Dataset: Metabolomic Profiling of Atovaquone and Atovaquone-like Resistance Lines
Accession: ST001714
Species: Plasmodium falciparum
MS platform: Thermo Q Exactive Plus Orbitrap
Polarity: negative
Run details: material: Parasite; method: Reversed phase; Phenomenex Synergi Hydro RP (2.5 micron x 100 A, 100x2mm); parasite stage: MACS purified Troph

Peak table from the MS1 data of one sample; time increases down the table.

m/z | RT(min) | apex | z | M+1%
391.310 | 13.97 | 1.6e5 | 1 | 23
199.061 | 13.97 | 1.5e5 | - | -
197.082 | 13.97 | 1.0e5 | - | -
377.136 | 13.98 | 2.3e5 | 1 | 20
664.118 | 13.99 | 3.5e5 | 1 | 21
233.103 | 13.99 | 1.3e5 | - | -
205.072 | 14.00 | 2.1e5 | - | -
157.051 | 14.00 | 1.8e5 | - | -
182.989 | 14.01 | 4.1e5 | - | -
327.027 | 14.02 | 1.3e5 | - | -
199.109 | 14.02 | 9.5e4 | - | -
188.982 | 14.04 | 3.0e5 | - | -
144.045 | 14.04 | 1.5e5 | - | -
158.082 | 14.08 | 6.5e5 | 1 | 8
233.103 | 14.08 | 1.5e5 | - | -
319.097 | 14.08 | 1.2e5 | - | -
228.124 | 14.09 | 4.7e5 | 1 | 12
185.043 | 14.09 | 1.9e5 | - | -
316.249 | 14.09 | 1.2e5 | - | -
272.114 | 14.10 | 5.8e5 | 1 | 14
127.001 | 14.10 | 4.2e5 | - | -
211.098 | 14.10 | 2.5e5 | 1 | 10
391.209 | 14.10 | 1.8e5 | 1 | 22
155.033 | 14.10 | 1.1e5 | - | -
197.080 | 14.10 | 1.1e5 | - | -
327.038 | 14.10 | 1.0e5 | - | -
223.020 | 14.11 | 5.4e5 | - | -
215.177 | 14.11 | 4.1e5 | 1 | 13
410.028 | 14.11 | 3.7e5 | 1 | 10
251.051 | 14.11 | 2.0e5 | - | -
199.098 | 14.11 | 2.0e5 | - | -
272.223 | 14.11 | 2.0e5 | 1 | 15
305.024 | 14.11 | 1.1e5 | - | -
547.957 | 14.11 | 1.1e5 | - | -
268.119 | 14.12 | 6.0e5 | - | -
224.057 | 14.13 | 2.6e5 | 1 | 12
204.124 | 14.13 | 1.2e5 | - | -
362.617 | 14.14 | 1.4e5 | 2 | 43
726.242 | 14.15 | 1.3e5 | 1 | 34
368.154 | 14.15 | 1.1e5 | - | -
348.257 | 14.15 | 1.1e5 | - | -
212.166 | 14.16 | 3.0e5 | 1 | 10
368.242 | 14.16 | 2.5e5 | 1 | 19
233.103 | 14.16 | 1.4e5 | - | -
322.216 | 14.16 | 1.4e5 | 1 | 17
129.056 | 14.17 | 7.2e5 | 1 | 6
329.281 | 14.17 | 1.9e5 | 1 | 27
198.077 | 14.17 | 1.8e5 | - | -
200.093 | 14.17 | 1.1e5 | - | -
261.096 | 14.17 | 9.3e4 | - | -
299.006 | 14.19 | 3.1e5 | - | -
237.075 | 14.19 | 3.0e5 | 1 | 10
464.098 | 14.19 | 1.1e5 | - | -
259.166 | 14.21 | 2.0e5 | - | -
457.603 | 14.21 | 1.3e5 | 2 | 40
251.112 | 14.22 | 1.4e5 | - | -
230.530 | 14.24 | 1.6e5 | - | -
462.067 | 14.25 | 6.3e5 | 1 | 14
170.119 | 14.26 | 3.5e5 | - | -
217.072 | 14.26 | 2.8e5 | 1 | 11
327.027 | 14.26 | 2.6e5 | 1 | 14
264.137 | 14.26 | 1.2e5 | - | -
226.145 | 14.27 | 5.4e5 | 1 | 15
185.082 | 14.27 | 4.1e5 | - | -
188.093 | 14.27 | 1.5e5 | - | -
240.051 | 14.27 | 1.1e5 | - | -
280.132 | 14.27 | 1.1e5 | - | -
445.033 | 14.27 | 1.0e5 | - | -
418.031 | 14.27 | 1.0e5 | - | -
342.044 | 14.28 | 7.0e5 | 1 | 12
224.057 | 14.29 | 4.5e5 | 1 | 10
718.306 | 14.32 | 3.2e5 | 1 | 32
204.124 | 14.33 | 1.1e5 | - | -
232.155 | 14.34 | 4.2e5 | 1 | 11
149.061 | 14.36 | 1.1e5 | - | -
138.020 | 14.37 | 2.5e5 | - | -
169.062 | 14.37 | 1.4e5 | - | -
300.182 | 14.37 | 1.4e5 | - | -
286.166 | 14.37 | 1.1e5 | - | -
136.077 | 14.38 | 4.1e5 | 1 | 11
313.130 | 14.38 | 4.0e5 | 1 | 17
369.590 | 14.38 | 3.1e5 | 2 | 30
373.150 | 14.38 | 2.1e5 | - | -
203.033 | 14.38 | 1.2e5 | - | -
740.188 | 14.38 | 1.1e5 | 1 | 32
443.229 | 14.39 | 6.0e5 | 1 | 23
419.171 | 14.39 | 4.8e5 | 1 | 26
323.131 | 14.39 | 1.9e5 | - | -
453.213 | 14.39 | 1.6e5 | 1 | 27
387.166 | 14.39 | 1.4e5 | - | -
440.162 | 14.39 | 1.1e5 | - | -
349.106 | 14.39 | 9.8e4 | - | -
469.208 | 14.39 | 9.7e4 | - | -
512.323 | 14.40 | 4.2e5 | 1 | 32
401.182 | 14.40 | 3.8e5 | 1 | 22
595.276 | 14.40 | 2.5e5 | 1 | 35
361.133 | 14.40 | 1.5e5 | - | -
123.618 | 14.41 | 4.7e5 | - | -
427.197 | 14.41 | 2.5e5 | 1 | 24
187.061 | 14.41 | 2.3e5 | - | -
